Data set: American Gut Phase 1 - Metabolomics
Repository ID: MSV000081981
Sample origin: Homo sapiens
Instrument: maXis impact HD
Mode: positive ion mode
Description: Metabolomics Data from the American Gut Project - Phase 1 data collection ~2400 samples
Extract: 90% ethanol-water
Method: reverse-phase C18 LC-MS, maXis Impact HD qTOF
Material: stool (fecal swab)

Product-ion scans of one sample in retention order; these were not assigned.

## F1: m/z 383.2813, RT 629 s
87.0421 56
131.0816 46
174.9765 54
203.1315 94
316.9870 62
323.2045 38
337.2276 100
338.3383 64
339.2421 36
339.3551 54
340.9654 42
341.1915 38
358.6911 84
380.0500 48
381.1912 36
381.2797 36
381.3082 40

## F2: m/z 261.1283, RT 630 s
90.9727 96
119.0851 76
162.9405 84
210.8884 100

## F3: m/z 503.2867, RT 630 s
129.9828 5
153.0909 6
163.0207 9
179.1048 5
298.9717 4
300.9654 6
337.1529 4
341.1929 4
367.1338 5
389.2989 4
417.9472 5
422.9651 4
437.2041 5
448.2917 5
449.1921 5
457.2794 23
500.2306 5
500.3795 5
501.1902 9
501.3128 4
501.4794 5
503.2863 100

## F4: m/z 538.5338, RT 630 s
143.0550 2
174.1118 2
178.0698 2
256.2626 2
260.9734 2
281.2999 13
282.2780 100
283.2828 19
284.2869 3
299.3051 18
300.3098 2
489.8063 3
519.5152 3
535.3166 3
538.5353 15

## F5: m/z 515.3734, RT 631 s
95.0854 65
115.9633 37
133.0826 40
143.9377 60
151.0968 63
226.9529 52
227.1977 48
273.2476 35
334.9928 42
398.2369 43
450.9802 52
457.3386 38
469.3148 62
472.9904 35
477.2648 57
507.7390 48
512.3926 37
512.4258 60
512.5031 100
513.3052 40
513.4935 42
513.5187 43
